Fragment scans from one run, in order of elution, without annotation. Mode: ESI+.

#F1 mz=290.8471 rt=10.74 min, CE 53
mass	rel. int.
92.004	4
122.925	100
172.054	2
187.028	1
206.886	29

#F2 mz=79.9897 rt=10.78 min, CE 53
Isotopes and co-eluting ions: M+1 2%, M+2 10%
mass	rel. int.
52.034	100
55.418	87
57.379	87
73.571	83

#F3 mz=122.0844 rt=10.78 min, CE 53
mass	rel. int.
75.076	100
105.070	4
122.084	18

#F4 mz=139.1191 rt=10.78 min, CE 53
mass	rel. int.
56.013	2
61.065	3
61.974	1
74.087	13
92.005	2
92.110	100
93.951	2
139.119	2

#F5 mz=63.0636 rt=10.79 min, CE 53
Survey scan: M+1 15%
mass	rel. int.
63.057	17
63.064	100

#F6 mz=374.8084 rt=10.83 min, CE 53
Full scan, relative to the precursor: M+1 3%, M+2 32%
mass	rel. int.
92.051	1
122.925	83
194.168	1
206.886	100
206.906	3
290.847	34

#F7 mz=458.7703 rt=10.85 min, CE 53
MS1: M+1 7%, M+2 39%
mass	rel. int.
92.000	5
122.925	89
133.178	2
176.910	2
206.886	58
290.847	100
290.880	5
363.174	2
368.099	2

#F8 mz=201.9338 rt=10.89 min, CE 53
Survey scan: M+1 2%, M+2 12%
mass	rel. int.
60.954	2
75.215	3
92.003	5
139.276	2
175.471	3
201.934	100

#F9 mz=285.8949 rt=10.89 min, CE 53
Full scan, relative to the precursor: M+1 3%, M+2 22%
mass	rel. int.
201.934	100

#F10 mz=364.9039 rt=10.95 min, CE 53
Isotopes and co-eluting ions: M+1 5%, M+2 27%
mass	rel. int.
201.934	100
364.904	28

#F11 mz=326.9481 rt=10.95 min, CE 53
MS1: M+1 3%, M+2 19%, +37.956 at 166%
mass	rel. int.
201.934	100

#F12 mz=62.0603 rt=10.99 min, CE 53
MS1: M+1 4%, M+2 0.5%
mass	rel. int.
62.060	100

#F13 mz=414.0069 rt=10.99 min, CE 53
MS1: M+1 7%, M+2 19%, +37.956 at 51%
mass	rel. int.
70.065	9
71.069	2
163.978	100
288.993	10
291.771	1

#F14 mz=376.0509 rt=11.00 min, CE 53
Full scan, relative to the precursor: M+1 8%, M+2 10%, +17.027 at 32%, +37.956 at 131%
mass	rel. int.
70.065	2
72.081	7
90.091	1
91.054	1
92.001	2
108.012	14
126.022	100
251.037	36

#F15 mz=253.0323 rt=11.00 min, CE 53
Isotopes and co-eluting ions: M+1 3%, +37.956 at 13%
mass	rel. int.
90.083	2
92.003	3
105.023	2
108.011	14
110.007	11
126.022	100
128.018	88
131.930	2

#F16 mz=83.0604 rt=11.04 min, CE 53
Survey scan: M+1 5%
mass	rel. int.
81.798	28
83.060	100

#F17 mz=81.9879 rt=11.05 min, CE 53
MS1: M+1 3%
mass	rel. int.
51.969	38
54.034	39
55.038	100
57.995	35
63.067	36
79.896	35

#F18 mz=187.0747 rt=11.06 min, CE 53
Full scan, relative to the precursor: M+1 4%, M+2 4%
mass	rel. int.
62.060	82
70.065	100
146.081	23
161.073	13

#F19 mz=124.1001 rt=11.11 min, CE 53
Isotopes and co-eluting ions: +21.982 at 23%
mass	rel. int.
59.068	34
60.057	2
61.065	5
75.076	2
77.064	2
77.091	100
81.053	3
110.032	2
124.101	2

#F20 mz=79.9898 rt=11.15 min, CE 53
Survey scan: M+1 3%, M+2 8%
mass	rel. int.
51.482	83
58.385	100

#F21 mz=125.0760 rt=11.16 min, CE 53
mass	rel. int.
56.050	3
56.920	1
60.057	95
78.067	100
82.982	1
89.055	4
91.970	1
107.066	24
125.076	5

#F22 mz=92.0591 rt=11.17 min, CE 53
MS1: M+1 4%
mass	rel. int.
52.019	86
56.031	45
72.081	69
74.087	73
92.059	100

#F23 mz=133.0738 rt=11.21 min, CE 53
mass	rel. int.
61.011	1
86.097	3
87.026	2
87.055	2
87.100	13
88.059	5
88.082	1
90.055	57
91.058	100
92.059	3
115.070	3
116.054	2

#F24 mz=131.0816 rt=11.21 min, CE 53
mass	rel. int.
90.055	100

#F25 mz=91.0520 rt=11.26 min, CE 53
mass	rel. int.
50.015	11
53.014	10
56.022	9
69.969	8
73.078	13
73.084	100
74.873	9

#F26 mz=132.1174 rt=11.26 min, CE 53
mass	rel. int.
86.096	2
87.055	5
87.079	1
90.055	100
114.066	3
115.050	2

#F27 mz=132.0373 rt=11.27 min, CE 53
mass	rel. int.
86.096	2
87.055	5
87.079	1
90.055	100
114.066	3
115.050	2

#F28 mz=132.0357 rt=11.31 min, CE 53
mass	rel. int.
86.096	2
87.055	5
87.079	1
90.055	100
114.066	3
115.050	2

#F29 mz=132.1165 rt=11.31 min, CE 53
mass	rel. int.
86.097	2
87.055	5
87.079	1
90.055	100
114.066	3
115.050	2

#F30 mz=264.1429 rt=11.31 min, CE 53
mass	rel. int.
87.055	2
90.055	46
91.058	21
98.984	5
132.077	100
133.081	70

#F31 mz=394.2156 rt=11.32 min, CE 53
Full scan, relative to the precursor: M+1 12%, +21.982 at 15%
mass	rel. int.
87.055	2
90.055	33
132.077	100
263.147	17

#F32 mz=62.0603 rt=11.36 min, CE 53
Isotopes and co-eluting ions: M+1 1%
mass	rel. int.
55.589	2
62.060	100

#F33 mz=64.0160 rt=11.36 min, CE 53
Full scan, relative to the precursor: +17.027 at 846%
mass	rel. int.
62.040	86
64.018	100

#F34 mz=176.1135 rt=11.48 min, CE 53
mass	rel. int.
57.052	2
70.065	2
85.074	5
86.060	2
92.004	2
98.078	5
100.094	3
101.070	9
111.081	36
114.073	4
129.105	100
138.818	1
140.079	2
155.097	2
158.081	3
173.997	1
176.114	4

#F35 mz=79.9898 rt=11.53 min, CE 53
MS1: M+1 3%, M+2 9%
mass	rel. int.
57.812	95
61.523	84
62.203	85
64.260	95
67.722	87
73.555	100
77.425	82

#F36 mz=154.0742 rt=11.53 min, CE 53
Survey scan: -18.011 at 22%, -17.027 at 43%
mass	rel. int.
60.057	23
89.055	100
92.001	1
92.005	1
107.066	22
113.000	2
136.064	16
137.046	3
154.074	6

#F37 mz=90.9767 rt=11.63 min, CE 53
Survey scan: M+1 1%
mass	rel. int.
52.410	16
55.611	18
56.221	19
59.689	22
73.084	100
73.088	17

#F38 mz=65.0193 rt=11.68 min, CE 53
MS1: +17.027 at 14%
mass	rel. int.
51.161	100
61.857	98

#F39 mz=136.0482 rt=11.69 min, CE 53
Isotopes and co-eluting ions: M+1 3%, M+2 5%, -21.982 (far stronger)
mass	rel. int.
92.001	17
92.025	23
119.036	100

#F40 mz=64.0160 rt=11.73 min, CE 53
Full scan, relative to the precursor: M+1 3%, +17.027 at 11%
mass	rel. int.
55.391	98
57.189	100
61.012	98

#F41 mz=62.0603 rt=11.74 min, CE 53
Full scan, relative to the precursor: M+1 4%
mass	rel. int.
62.060	100

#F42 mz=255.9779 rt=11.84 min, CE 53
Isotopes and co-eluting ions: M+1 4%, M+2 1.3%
mass	rel. int.
92.004	2
120.003	100
187.990	2

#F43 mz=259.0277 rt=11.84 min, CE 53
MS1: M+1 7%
mass	rel. int.
62.982	2
123.007	1
155.116	1
173.029	7
191.041	100

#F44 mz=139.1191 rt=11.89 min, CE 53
mass	rel. int.
74.087	10
92.110	100
113.101	3
122.060	4

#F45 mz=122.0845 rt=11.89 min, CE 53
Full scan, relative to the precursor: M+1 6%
mass	rel. int.
58.995	2
73.060	1
75.076	100
76.021	1
79.054	3
81.045	1
95.049	1
103.054	2
105.070	19
122.085	19

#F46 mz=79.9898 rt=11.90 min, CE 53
mass	rel. int.
57.143	81
63.143	85
74.158	83
76.816	100

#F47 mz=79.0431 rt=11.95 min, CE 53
mass	rel. int.
51.879	6
52.019	100
59.778	5
63.782	6
64.396	6
73.446	6
75.412	6
79.043	15

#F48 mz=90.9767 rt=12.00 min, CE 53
mass	rel. int.
50.015	5
71.068	8
73.084	100

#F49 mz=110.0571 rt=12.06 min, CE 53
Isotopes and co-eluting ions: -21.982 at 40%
mass	rel. int.
63.048	100
69.045	4
74.052	3
92.002	5
92.017	8
92.046	13
110.060	10

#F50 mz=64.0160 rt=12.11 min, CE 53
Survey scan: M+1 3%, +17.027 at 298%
mass	rel. int.
64.018	100

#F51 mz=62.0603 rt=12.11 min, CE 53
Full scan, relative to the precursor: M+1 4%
mass	rel. int.
60.396	3
62.060	100

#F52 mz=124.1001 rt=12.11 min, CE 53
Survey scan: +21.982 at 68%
mass	rel. int.
59.068	25
77.091	100
81.053	7
83.060	5
92.001	5

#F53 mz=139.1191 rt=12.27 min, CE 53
mass	rel. int.
74.087	11
80.049	3
84.968	3
92.002	3
92.110	100
121.040	5
122.060	5

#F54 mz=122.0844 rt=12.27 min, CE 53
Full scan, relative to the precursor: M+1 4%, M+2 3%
mass	rel. int.
58.995	1
73.060	1
75.076	100
76.022	1
79.054	5
95.049	3
103.055	4
105.045	1
105.070	24
122.085	15

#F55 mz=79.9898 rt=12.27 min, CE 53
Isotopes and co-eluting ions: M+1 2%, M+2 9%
mass	rel. int.
67.028	100

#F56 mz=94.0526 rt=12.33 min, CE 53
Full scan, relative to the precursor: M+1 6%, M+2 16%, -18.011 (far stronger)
mass	rel. int.
52.019	83
71.900	68
85.966	64
94.053	100

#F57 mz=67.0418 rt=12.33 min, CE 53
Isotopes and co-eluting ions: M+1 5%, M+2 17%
mass	rel. int.
52.661	100
56.679	92
58.217	94
58.958	86
59.012	89

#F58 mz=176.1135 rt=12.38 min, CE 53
mass	rel. int.
56.050	3
57.052	4
61.011	3
63.066	2
64.076	2
85.074	4
92.002	2
98.078	10
101.069	10
111.081	39
114.073	3
129.105	100

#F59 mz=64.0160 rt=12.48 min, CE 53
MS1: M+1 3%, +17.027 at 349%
mass	rel. int.
50.199	68
54.744	64
56.427	67
57.504	77
64.018	100

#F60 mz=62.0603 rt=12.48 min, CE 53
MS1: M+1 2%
mass	rel. int.
50.199	3
50.313	4
50.902	3
52.026	3
62.060	100

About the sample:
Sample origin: Mus musculus
Instrument: Thermo Q Exactive Orbitrap
Study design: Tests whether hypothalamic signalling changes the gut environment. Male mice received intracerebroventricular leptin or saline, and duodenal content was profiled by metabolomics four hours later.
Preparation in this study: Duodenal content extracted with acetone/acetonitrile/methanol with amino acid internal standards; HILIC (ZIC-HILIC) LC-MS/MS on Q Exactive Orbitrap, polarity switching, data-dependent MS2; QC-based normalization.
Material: duodenum intestinal content
Time: 4 h after injection
Treatment: vehicle (saline)
This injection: treatment group: Vehicle
Dataset: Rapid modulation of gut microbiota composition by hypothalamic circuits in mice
